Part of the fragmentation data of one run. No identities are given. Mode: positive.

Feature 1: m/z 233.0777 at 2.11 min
# m/z;RelativeIntensity
233.077;100.00
193.010;53.71
142.125;50.39
179.073;49.58
150.931;46.29
198.061;43.80
95.084;42.97
216.093;34.72
205.092;30.57
192.930;29.76
217.100;28.10
135.879;16.53
175.029;16.53

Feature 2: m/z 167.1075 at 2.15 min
# m/z;RelativeIntensity
89.074;100.00
89.059;81.07
149.023;77.06
111.075;68.93
146.981;66.21
109.029;64.86
151.107;63.50
143.996;62.20
149.095;62.20
102.972;39.21

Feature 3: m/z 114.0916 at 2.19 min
# m/z;RelativeIntensity
114.091;100.00
114.067;22.18
113.964;7.85

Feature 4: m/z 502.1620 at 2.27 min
# m/z;RelativeIntensity
502.162;100.00
137.060;43.95
303.119;23.46
160.092;18.69
269.151;16.18
406.165;15.72
499.770;15.04
207.063;14.80
238.118;14.80
176.096;13.89
246.144;13.44
281.137;13.44
269.096;12.98
153.080;12.53
241.146;12.53
257.153;11.40
367.059;11.40
138.066;10.93

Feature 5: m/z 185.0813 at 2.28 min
# m/z;RelativeIntensity
185.084;100.00
121.064;49.17
125.988;49.17
170.065;46.66
153.055;43.33
154.063;39.99
161.017;39.16
163.143;38.33
166.989;35.01
143.995;32.50
180.016;29.17
167.117;27.49
125.059;25.00
154.866;20.84

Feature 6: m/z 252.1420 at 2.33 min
# m/z;RelativeIntensity
217.109;100.00
235.124;64.65
173.079;36.33
125.062;35.06
218.112;34.72
129.055;31.20
101.059;21.55
154.846;20.90
175.037;19.29
85.064;18.97
155.069;18.97
141.093;18.32
217.135;18.32
111.046;18.01
121.040;18.01
217.044;17.69
219.111;16.72
186.920;16.39

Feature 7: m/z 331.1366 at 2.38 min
# m/z;RelativeIntensity
331.137;100.00
167.069;26.71
149.057;24.89
137.060;23.74
121.855;18.95
280.218;18.95
300.260;17.35
187.107;16.89
167.115;16.44
205.106;16.44
291.075;16.21
188.071;15.30
171.080;14.84
149.083;14.38
215.136;14.16
269.138;13.93
176.104;13.70
185.079;13.70

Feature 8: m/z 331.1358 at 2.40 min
# m/z;RelativeIntensity
331.136;100.00
167.071;29.15
149.061;24.17
173.125;13.04
207.132;12.56
168.072;12.32
97.011;11.61
203.103;11.61
219.105;11.61
213.160;10.90
236.874;10.90
278.089;10.66
329.091;10.66
227.098;10.42
201.111;10.19
141.091;9.95
229.079;9.24
311.125;8.77

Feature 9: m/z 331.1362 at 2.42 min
# m/z;RelativeIntensity
331.135;100.00
149.058;11.56
329.145;8.88
148.058;8.51
210.150;8.39
177.134;8.03
316.067;8.03
126.102;7.79
185.804;7.79
167.066;7.54
315.075;7.42
136.079;7.06
123.117;6.81
215.133;6.69
201.122;6.57
273.066;6.57
314.105;6.57
248.101;6.20

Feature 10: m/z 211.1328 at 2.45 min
# m/z;RelativeIntensity
99.045;100.00
149.056;93.55
101.062;70.95
211.129;56.45
153.095;55.66
168.114;54.83
195.127;50.83
175.100;49.19
95.047;44.36
135.079;44.36
169.120;43.55
193.140;41.94
151.041;40.33
154.090;36.28
150.060;35.47
105.029;34.67
179.068;34.67
152.081;32.25

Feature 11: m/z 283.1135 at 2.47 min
# m/z;RelativeIntensity
283.114;100.00
243.143;28.30
225.115;26.29
189.771;25.49
96.940;25.10
201.108;22.31
265.139;22.31
99.040;21.91
264.133;21.91
279.041;21.91
137.096;21.51
247.133;21.51
164.999;19.92
113.070;17.93
198.134;17.93
239.153;17.13
265.084;17.13
216.064;16.74

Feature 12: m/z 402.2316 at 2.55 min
# m/z;RelativeIntensity
385.206;100.00
133.084;73.93
298.166;65.92
103.041;58.69
402.234;58.69
185.168;47.83
371.034;47.09
360.137;46.39
357.096;44.92
91.055;44.21
235.066;44.21
285.097;42.04
210.989;41.31
263.158;41.31
331.975;41.31
200.131;39.84
343.037;39.84
367.234;39.84

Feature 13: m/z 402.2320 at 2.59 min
# m/z;RelativeIntensity
215.140;100.00
239.285;96.94
254.162;96.94
157.116;95.42
310.123;92.28
177.113;90.75
192.081;90.75
209.079;87.69
90.054;83.06
153.090;83.06
207.141;81.54
395.108;81.54
349.652;80.01
313.134;78.48
339.208;78.48
272.157;76.91
316.152;76.91
145.047;75.38

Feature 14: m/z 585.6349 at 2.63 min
# m/z;RelativeIntensity
181.053;100.00
585.630;97.98
356.124;78.98
442.207;72.98
581.957;72.04
343.112;67.01
416.709;64.99
416.235;63.01
568.232;63.01
171.075;61.02
285.164;60.01
338.114;60.01
395.246;60.01
579.892;60.01
116.029;59.00
355.156;58.02
371.192;57.01
382.187;57.01

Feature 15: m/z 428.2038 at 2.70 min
# m/z;RelativeIntensity
184.073;100.00
226.101;76.12
251.132;57.47
426.242;57.47
348.679;53.71
105.109;52.25
156.073;49.24
351.070;49.24
418.720;48.51
305.210;44.78
412.253;44.78
209.117;44.02
256.032;41.80
330.041;40.31
192.933;36.57
247.143;35.82
296.186;35.82
245.241;35.08

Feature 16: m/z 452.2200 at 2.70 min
# m/z;RelativeIntensity
452.213;100.00
156.076;19.79
447.658;14.84
400.703;13.60
433.234;12.55
197.156;12.19
391.194;10.42
235.048;10.25
268.161;10.25
267.162;10.07
110.070;9.89
182.089;9.89
408.367;9.89
393.209;9.72
406.213;9.72
422.197;9.36
204.131;8.83
450.252;8.83

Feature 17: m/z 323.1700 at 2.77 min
# m/z;RelativeIntensity
173.081;100.00
217.106;75.59
307.130;74.02
261.135;69.48
305.092;53.42
155.072;47.34
223.095;46.56
77.101;45.80
169.087;45.80
172.952;41.99
123.082;41.21
113.060;40.45
125.062;38.94
101.062;38.16
299.799;37.40
215.031;36.65
231.124;36.65
249.117;36.65

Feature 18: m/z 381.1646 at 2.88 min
# m/z;RelativeIntensity
381.170;100.00
363.152;26.20
103.056;16.46
155.087;16.02
113.097;15.80
327.169;15.15
364.164;14.28
364.204;14.07
329.698;13.85
346.149;13.85
198.151;13.64
207.138;13.21
251.135;12.99
120.084;12.55
265.288;12.34
167.076;12.12
143.127;11.90
220.083;11.90

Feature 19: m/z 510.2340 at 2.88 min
# m/z;RelativeIntensity
295.133;100.00
267.156;91.36
123.871;60.35
125.048;60.35
291.122;59.47
169.050;58.64
156.081;56.88
235.074;55.18
331.148;54.30
248.081;51.71
268.168;49.15
268.966;49.15
329.120;48.27
435.054;48.27
232.089;46.56
211.064;45.68
313.155;45.68
114.104;43.97

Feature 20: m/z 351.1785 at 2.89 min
# m/z;RelativeIntensity
351.179;100.00
105.964;55.08
174.060;53.76
170.060;52.39
307.085;42.85
300.099;42.19
195.143;40.82
185.133;40.14
184.072;38.77
203.152;38.77
241.121;38.77
252.037;38.77
279.147;36.74
256.153;36.06
240.091;35.38
229.091;34.69
179.108;34.01
193.088;34.01

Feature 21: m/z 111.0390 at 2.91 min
# m/z;RelativeIntensity
87.002;100.00
99.012;67.29
88.025;64.50
106.034;60.74
91.026;56.05
91.002;38.31
98.957;15.89
99.916;15.89

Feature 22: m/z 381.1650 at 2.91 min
# m/z;RelativeIntensity
381.165;100.00
325.216;36.04
363.149;33.33
345.151;32.18
181.046;26.37
239.085;25.59
177.097;24.80
343.118;24.41
165.068;23.65
271.079;23.65
361.316;23.65
273.060;23.25
201.151;21.31
364.159;21.31
249.126;20.94
323.161;20.15
173.083;19.76
274.066;19.76

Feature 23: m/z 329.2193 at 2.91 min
# m/z;RelativeIntensity
329.218;100.00
175.118;21.19
151.077;19.87
167.084;19.87
302.106;19.42
155.110;17.44
311.086;16.99
251.047;16.77
200.027;16.11
318.209;15.23
175.071;14.79
110.076;14.12
287.130;14.12
178.106;13.90
221.094;13.90
211.076;13.68
224.076;13.68
295.693;13.24

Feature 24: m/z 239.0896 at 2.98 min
# m/z;RelativeIntensity
120.079;100.00
239.086;81.05
195.129;62.89
76.000;58.35
89.060;55.32
227.053;53.81
215.057;46.97
93.044;40.16
177.113;40.16
223.110;38.65
139.072;37.11
219.105;37.11
192.096;32.57
150.970;31.81
193.041;31.05
181.021;29.54
105.064;21.97
202.054;20.46

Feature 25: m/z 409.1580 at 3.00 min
# m/z;RelativeIntensity
409.159;100.00
181.146;12.00
279.057;12.00
323.136;10.96
407.083;10.78
293.097;10.61
377.252;10.26
108.076;10.09
350.723;9.74
156.076;9.05
255.120;9.05
293.217;9.05
351.204;8.87
277.163;8.70
301.098;8.70
169.102;8.17
193.121;8.17
200.027;7.82

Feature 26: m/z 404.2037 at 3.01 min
# m/z;RelativeIntensity
219.084;100.00
387.178;100.00
225.119;68.46
370.904;67.58
140.094;64.84
176.096;61.28
333.208;60.35
377.217;59.47
107.067;58.54
378.133;58.54
256.134;55.86
157.136;54.93
341.122;54.93
360.100;54.93
169.084;54.05
177.126;53.17
200.114;53.17
193.060;50.44

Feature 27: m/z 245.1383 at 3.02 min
# m/z;RelativeIntensity
245.135;100.00
211.137;32.71
189.113;29.03
205.094;28.56
135.076;26.73
111.052;26.27
133.103;26.27
185.006;25.81
228.129;24.43
107.085;23.96
198.873;23.50
226.140;23.50
125.095;23.05
171.096;22.12
208.140;21.66
227.123;20.74
191.101;20.28
195.057;19.81

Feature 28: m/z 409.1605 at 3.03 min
# m/z;RelativeIntensity
409.157;100.00
277.156;20.53
407.204;19.36
195.079;18.18
249.145;18.18
303.099;17.59
80.949;17.30
187.109;17.30
392.220;17.30
156.080;16.71
223.092;16.42
309.178;16.42
95.045;16.13
252.084;16.13
314.091;15.54
136.076;15.25
289.153;15.25
140.066;14.95

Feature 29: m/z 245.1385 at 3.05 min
# m/z;RelativeIntensity
245.141;100.00
228.183;73.19
227.173;62.50
237.088;61.62
189.005;58.06
189.109;57.13
127.079;55.37
203.061;54.44
209.119;54.44
127.115;52.69
191.108;50.88
231.118;50.00
173.044;49.10
195.071;46.44
139.072;44.65
125.097;41.97
126.093;41.97
200.919;41.06

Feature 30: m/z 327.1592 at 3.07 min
# m/z;RelativeIntensity
163.078;100.00
167.112;86.08
137.059;83.50
177.110;69.58
143.093;60.89
325.200;60.89
111.069;55.66
133.078;55.66
175.147;53.91
227.146;53.03
205.114;52.20
253.937;51.32
199.143;50.44
114.102;48.71
186.119;48.71
295.140;48.71
301.129;48.71
89.058;47.83

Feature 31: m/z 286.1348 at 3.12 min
# m/z;RelativeIntensity
193.079;100.00
176.986;97.14
209.116;95.71
99.044;91.43
269.140;84.29
252.134;82.86
135.085;78.57
169.102;78.57
258.081;75.71
201.125;72.86
205.114;70.00
251.134;67.14
270.134;62.86
286.133;62.86
149.020;61.43
235.131;58.57
238.032;58.57
225.146;57.14

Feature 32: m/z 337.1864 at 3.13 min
# m/z;RelativeIntensity
337.185;100.00
319.184;74.32
89.061;53.37
106.869;52.05
210.026;48.66
322.072;46.63
199.148;45.95
118.860;39.87
133.085;39.87
201.029;39.18
225.164;38.53
189.089;35.82
243.116;35.82
209.154;35.13
156.135;34.45
267.156;34.45
99.079;33.79
121.101;33.79

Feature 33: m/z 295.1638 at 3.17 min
# m/z;RelativeIntensity
295.163;100.00
139.050;40.89
101.060;23.83
287.091;20.29
139.075;18.82
119.084;18.24
169.045;18.24
233.117;17.65
153.090;17.36
143.081;17.05
161.070;16.47
223.069;15.30
121.064;14.71
279.149;14.71
181.088;13.23
293.111;12.94
151.117;10.30
237.015;10.30

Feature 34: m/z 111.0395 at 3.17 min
# m/z;RelativeIntensity
99.014;100.00
88.023;52.93
100.030;50.00
97.032;47.80
87.004;44.12
77.995;37.50
101.092;16.17

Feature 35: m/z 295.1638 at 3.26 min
# m/z;RelativeIntensity
295.167;100.00
277.156;64.50
121.039;42.99
139.056;26.95
120.016;22.52
135.120;22.18
125.100;21.15
125.059;20.83
233.065;20.83
269.057;20.48
278.153;19.80
101.100;18.43
243.138;17.41
109.071;16.38
123.082;16.38
147.114;16.04
275.179;16.04
160.055;15.70

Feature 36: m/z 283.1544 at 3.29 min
# m/z;RelativeIntensity
283.152;100.00
267.124;52.49
193.140;41.85
247.129;40.43
266.143;39.72
267.146;39.01
111.079;36.89
231.142;36.18
177.118;34.74
261.039;34.03
162.063;33.33
201.182;33.33
251.160;31.91
238.231;31.20
265.130;31.20
262.053;28.37
267.192;28.37
191.107;27.66

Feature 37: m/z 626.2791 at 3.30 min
# m/z;RelativeIntensity
235.094;100.00
298.149;78.17
253.041;75.44
279.130;75.44
380.096;58.20
405.112;58.20
294.140;54.54
411.183;54.54
235.072;53.61
346.156;52.73
593.151;52.73
253.139;51.81
555.046;50.93
623.389;50.93
187.149;50.00
217.123;50.00
129.104;48.19
427.097;48.19

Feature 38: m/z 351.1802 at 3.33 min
# m/z;RelativeIntensity
351.181;100.00
349.196;62.70
349.161;55.91
327.888;45.19
205.060;38.43
293.138;38.43
221.122;36.72
315.199;36.72
238.070;35.60
267.094;35.60
171.098;35.03
189.068;34.47
248.969;34.47
173.151;33.33
215.083;33.33
145.083;32.76
184.069;31.08
215.142;31.08

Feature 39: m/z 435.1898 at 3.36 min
# m/z;RelativeIntensity
132.121;100.00
233.078;97.60
133.032;96.43
243.187;96.43
318.053;84.69
102.064;81.18
261.040;79.95
181.047;75.28
366.294;72.94
406.297;72.94
199.126;71.77
387.139;70.54
183.053;69.37
193.118;69.37
211.099;69.37
139.047;68.20
261.982;68.20
344.128;68.20

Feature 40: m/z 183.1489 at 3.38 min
# m/z;RelativeIntensity
156.137;100.00
183.151;82.91
159.966;34.67
119.045;29.64
123.078;29.64
172.083;29.64
163.079;28.64
105.033;27.12
111.060;27.12
157.141;27.12
165.093;22.11
125.059;20.10
114.934;18.59
141.957;18.59
143.879;12.56
94.071;9.55

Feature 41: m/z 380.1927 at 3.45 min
# m/z;RelativeIntensity
345.160;100.00
173.082;82.25
221.202;66.15
343.133;64.50
325.191;57.28
133.085;56.45
164.099;55.65
321.191;55.65
363.302;53.22
135.086;50.80
283.167;50.00
315.206;49.20
193.085;48.37
301.171;46.78
288.194;45.15
326.199;43.55
137.094;41.92
209.120;41.92

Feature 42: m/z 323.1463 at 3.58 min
# m/z;RelativeIntensity
323.143;100.00
299.888;51.71
107.086;49.66
277.112;49.66
280.081;42.07
215.104;38.62
178.011;37.94
174.102;36.55
263.032;34.47
321.163;33.79
185.099;33.11
307.217;32.42
131.091;31.71
181.103;31.71
137.063;30.35
173.096;30.35
305.200;29.66
123.042;28.96

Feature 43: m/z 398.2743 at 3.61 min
# m/z;RelativeIntensity
398.272;100.00
147.100;62.79
199.098;59.28
103.076;56.79
129.090;55.27
305.172;38.70
382.257;37.70
136.113;34.18
146.137;34.18
173.114;34.18
251.119;33.67
99.044;33.15
192.128;32.67
169.097;32.15
396.160;32.15
147.116;30.66
167.004;30.66
253.180;30.66

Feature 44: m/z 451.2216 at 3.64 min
# m/z;RelativeIntensity
173.080;100.00
261.137;71.04
449.238;65.43
195.135;48.44
270.177;48.44
129.055;44.65
391.174;43.41
161.098;42.77
319.089;42.77
393.202;41.50
252.135;40.87
253.133;38.99
309.056;37.11
369.020;36.47
317.171;35.84
200.109;35.23
225.116;35.23
228.133;35.23

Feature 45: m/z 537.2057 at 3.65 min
# m/z;RelativeIntensity
537.205;100.00
535.314;23.49
131.084;12.78
137.071;11.40
160.108;11.05
178.091;11.05
242.119;11.05
243.150;11.05
178.112;10.88
363.181;10.71
139.051;10.53
517.314;10.53
249.085;10.36
444.195;10.36
493.281;10.36
341.203;10.02
373.203;10.02
531.698;10.02

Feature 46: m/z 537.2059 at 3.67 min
# m/z;RelativeIntensity
537.206;100.00
521.266;8.45
420.190;7.89
163.079;7.21
385.194;7.21
535.283;7.21
441.138;6.88
534.263;6.76
520.246;6.65
311.143;6.54
229.091;6.43
242.175;6.43
339.120;6.43
405.184;6.43
467.129;6.43
341.140;6.31
149.074;5.98
393.139;5.98

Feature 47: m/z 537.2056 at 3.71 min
# m/z;RelativeIntensity
537.207;100.00
217.113;38.50
535.294;31.05
133.090;21.74
147.085;21.74
433.202;21.42
316.149;21.12
323.166;21.12
261.102;20.50
324.170;20.19
89.059;19.87
175.092;19.87
282.171;19.87
173.083;19.57
509.250;19.57
115.040;19.25
215.136;18.32
297.151;18.32

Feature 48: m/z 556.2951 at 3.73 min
# m/z;RelativeIntensity
217.107;100.00
433.205;47.07
553.341;42.16
539.266;41.67
553.296;41.67
199.123;41.19
554.344;38.72
99.044;37.74
203.067;33.33
128.876;32.84
309.203;32.35
261.136;31.86
262.160;31.86
387.174;30.88
457.159;30.88
331.114;30.40
173.080;28.93
140.068;28.44

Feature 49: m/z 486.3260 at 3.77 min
# m/z;RelativeIntensity
486.322;100.00
103.077;28.44
144.103;24.34
447.141;21.41
430.064;20.83
87.046;20.53
484.248;20.53
145.103;19.65
422.169;19.07
104.077;18.77
89.057;18.47
155.106;18.18
168.108;18.18
281.144;18.18
127.039;17.88
390.196;17.59
467.129;17.59
271.197;17.30

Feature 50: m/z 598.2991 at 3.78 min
# m/z;RelativeIntensity
184.075;100.00
598.292;100.00
167.066;55.27
595.341;55.27
247.125;47.22
178.061;44.73
228.012;44.73
503.194;40.38
580.270;39.75
221.122;39.14
415.148;38.50
175.074;37.89
391.182;37.89
308.173;36.04
404.157;36.04
159.050;35.40
364.159;35.40
176.117;34.16

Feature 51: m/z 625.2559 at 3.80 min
# m/z;RelativeIntensity
625.258;100.00
540.276;19.46
295.085;18.65
607.103;17.83
133.083;17.57
209.125;17.57
283.154;17.30
455.193;17.03
167.076;16.76
395.231;16.76
454.210;16.49
609.299;15.94
291.158;15.67
442.767;15.67
179.073;15.41
231.112;15.14
381.127;15.14
399.240;15.14

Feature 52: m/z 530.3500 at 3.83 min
# m/z;RelativeIntensity
530.352;100.00
103.075;31.23
253.171;30.57
269.168;27.25
373.179;23.93
359.244;22.92
479.271;22.92
162.073;21.92
218.150;21.92
484.132;21.26
508.165;21.26
175.111;20.94
306.083;20.59
121.101;18.93
129.050;18.93
153.090;18.93
195.118;18.93
255.180;18.93

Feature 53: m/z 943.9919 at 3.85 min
# m/z;RelativeIntensity
943.990;100.00
907.611;44.38
543.168;39.99
764.223;36.11
922.277;32.69
753.211;31.23
293.346;30.74
364.220;30.74
123.080;29.27
219.143;28.30
426.173;27.32
449.254;27.32
340.146;26.83
409.075;26.83
90.975;25.37
223.125;25.37
607.000;25.37
481.193;24.39

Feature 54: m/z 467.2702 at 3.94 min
# m/z;RelativeIntensity
467.264;100.00
451.270;37.40
449.272;33.33
227.026;32.96
431.223;32.96
245.141;28.88
100.922;26.29
139.075;25.56
227.128;25.56
84.937;25.20
372.434;23.71
258.033;23.33
266.143;23.33
191.079;22.22
125.095;21.85
403.098;21.85
211.128;21.48
419.046;21.48

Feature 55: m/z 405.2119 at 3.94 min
# m/z;RelativeIntensity
231.125;100.00
213.115;82.28
227.125;58.89
193.124;57.28
340.091;54.83
177.089;54.05
149.093;52.44
288.180;51.61
387.195;50.00
139.032;45.97
157.091;45.97
190.069;45.17
221.113;45.17
279.200;45.17
347.096;45.17
282.084;44.36
403.242;44.36
161.118;41.94

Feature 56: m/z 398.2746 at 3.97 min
# m/z;RelativeIntensity
398.276;100.00
147.102;68.95
235.155;52.20
138.089;46.58
374.208;45.97
235.091;44.09
283.161;39.75
202.099;37.89
265.165;37.89
317.215;37.89
103.074;37.26
107.050;37.26
169.118;37.26
386.259;37.26
347.225;36.65
183.101;36.04
263.097;36.04
143.001;34.16

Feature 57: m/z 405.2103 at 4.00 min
# m/z;RelativeIntensity
245.136;100.00
227.128;91.94
387.202;81.35
370.190;60.89
385.223;55.91
111.079;48.44
143.067;45.97
275.127;44.09
107.144;42.24
217.145;41.63
373.220;41.63
403.170;39.75
203.126;39.14
99.078;38.50
171.106;38.50
204.142;38.50
239.122;36.04
346.012;36.04

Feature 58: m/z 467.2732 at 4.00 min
# m/z;RelativeIntensity
465.250;100.00
227.128;64.83
111.088;53.78
431.229;53.78
208.069;51.02
175.098;50.33
164.084;48.26
231.115;47.57
266.156;45.50
97.103;43.43
189.106;43.43
251.122;40.70
265.139;40.70
422.304;40.70
188.882;39.32
412.274;39.32
292.135;38.63
133.101;37.24

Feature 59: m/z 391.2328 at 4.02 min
# m/z;RelativeIntensity
373.222;100.00
245.138;76.66
375.232;75.00
389.182;65.82
157.091;64.99
374.222;64.99
97.103;60.01
262.127;59.18
161.103;56.69
204.139;55.81
300.123;54.98
356.225;53.32
243.107;50.00
135.081;48.34
141.098;48.34
196.166;48.34
355.231;48.34
227.122;47.51

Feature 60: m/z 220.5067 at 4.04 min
# m/z;RelativeIntensity
203.134;100.00
173.154;39.09
143.115;25.56
117.068;24.82
203.019;18.04
204.133;15.78
208.172;4.51

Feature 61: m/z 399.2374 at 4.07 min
# m/z;RelativeIntensity
399.237;100.00
171.099;84.37
366.203;84.37
237.073;77.13
307.179;75.92
358.875;75.92
189.161;74.71
199.073;74.71
127.073;69.89
167.074;69.89
232.156;69.89
343.045;69.89
245.157;68.68
249.139;67.47
267.160;66.26
167.102;63.85
361.206;63.85
99.082;62.64

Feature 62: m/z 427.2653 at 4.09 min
# m/z;RelativeIntensity
427.266;100.00
269.142;58.98
156.074;48.71
425.209;47.17
175.150;42.04
409.215;39.99
391.214;35.89
312.660;35.38
109.104;34.86
329.211;34.86
367.246;33.84
425.260;32.30
187.113;31.27
411.272;30.76
177.113;29.74
207.061;29.22
327.187;29.22
390.176;29.22

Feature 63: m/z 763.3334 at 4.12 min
# m/z;RelativeIntensity
763.330;100.00
119.088;37.65
761.395;31.57
234.262;25.46
259.156;24.33
333.688;23.95
692.550;23.95
268.177;23.57
343.148;23.57
327.133;22.81
234.180;22.44
265.113;22.44
200.160;22.06
212.198;22.06
298.125;22.06
481.182;22.06
176.091;20.91
299.201;20.91

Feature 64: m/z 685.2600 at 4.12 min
# m/z;RelativeIntensity
685.270;100.00
431.142;47.97
297.110;30.08
393.186;28.71
405.165;28.05
475.189;24.33
556.040;22.63
316.202;21.62
358.886;21.62
313.169;21.29
217.120;20.95
636.215;20.95
233.144;20.61
319.207;20.28
683.410;20.28
417.184;19.93
471.194;19.93
255.133;19.26

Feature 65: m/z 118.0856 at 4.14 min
# m/z;RelativeIntensity
118.086;100.00
99.004;16.66

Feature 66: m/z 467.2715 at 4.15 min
# m/z;RelativeIntensity
467.277;100.00
449.263;34.67
431.270;26.12
159.085;20.53
292.067;19.20
311.225;18.66
349.199;18.40
427.121;18.40
95.088;18.13
177.116;18.13
265.155;17.87
182.084;17.60
352.181;17.33
465.297;17.33
121.037;17.07
175.107;15.73
193.124;15.47
465.267;15.47

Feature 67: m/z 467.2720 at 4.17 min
# m/z;RelativeIntensity
467.274;100.00
465.275;31.91
465.248;26.32
83.052;25.98
229.977;22.36
145.103;21.39
291.130;21.06
465.265;21.06
329.128;19.41
413.252;19.41
423.125;19.41
188.112;19.08
121.037;18.75
252.131;18.75
175.116;17.76
215.142;17.76
223.092;17.76
195.137;17.43

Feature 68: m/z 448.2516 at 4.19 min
# m/z;RelativeIntensity
433.206;100.00
217.106;28.47
155.072;26.56
227.131;21.41
245.137;16.02
413.221;15.93
173.082;9.79
123.081;9.46
434.212;8.38
125.093;8.13
187.098;7.97
414.217;7.80
389.178;7.22
243.125;6.56
433.275;6.56
99.046;5.98
179.105;5.81
206.138;5.64

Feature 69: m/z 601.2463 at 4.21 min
# m/z;RelativeIntensity
601.244;100.00
121.066;11.22
371.157;10.89
580.385;10.89
543.261;10.74
177.057;10.58
261.112;10.58
450.164;10.10
233.086;9.78
292.101;9.78
291.076;9.61
184.056;9.30
204.847;9.30
218.111;9.30
315.079;9.14
450.198;8.97
218.053;8.81
310.067;8.81

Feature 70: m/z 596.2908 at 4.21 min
# m/z;RelativeIntensity
433.207;100.00
217.102;71.14
155.072;54.10
465.656;50.54
80.052;42.77
173.078;41.75
596.296;40.72
267.068;38.67
165.096;37.62
561.263;37.11
589.617;36.60
563.290;36.08
375.213;35.57
411.257;35.57
298.163;34.01
173.104;33.50
173.138;32.98
389.171;32.47

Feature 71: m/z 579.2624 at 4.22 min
# m/z;RelativeIntensity
217.107;100.00
155.070;67.72
433.208;56.98
451.217;51.27
508.321;45.58
174.790;44.31
232.104;43.68
219.069;41.77
443.274;39.87
561.255;39.87
279.154;39.23
461.223;39.23
235.123;38.60
184.239;36.72
345.143;36.08
381.240;36.08
562.249;36.08
289.187;35.45

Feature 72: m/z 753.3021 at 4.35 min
# m/z;RelativeIntensity
753.302;100.00
177.089;60.50
170.076;42.50
184.074;40.50
231.139;37.01
428.232;34.01
746.792;33.50
232.068;32.01
417.261;32.01
504.135;32.01
607.254;31.49
465.253;30.49
749.462;30.49
180.948;30.00
329.207;30.00
441.162;30.00
221.110;29.49
413.235;29.49

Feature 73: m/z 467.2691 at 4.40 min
# m/z;RelativeIntensity
239.125;100.00
465.228;91.60
465.204;84.35
467.270;84.35
465.279;82.25
227.125;76.03
291.110;68.74
251.129;67.67
351.189;67.67
425.135;67.67
431.277;65.61
158.074;58.32
93.961;57.29
375.239;57.29
337.259;56.22
226.122;55.19
183.102;54.16
235.081;53.09

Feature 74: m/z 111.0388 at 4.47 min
# m/z;RelativeIntensity
99.011;100.00
88.025;87.01
79.015;84.42
90.003;83.11
100.032;79.20

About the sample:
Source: Homo sapiens
Acquired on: maXis
Sample: treatment: personal products resumed; time: week 9; material: skin swab, Face; method: C18 positive ESI, maXis Q-TOF; clinical group: healthy
Title: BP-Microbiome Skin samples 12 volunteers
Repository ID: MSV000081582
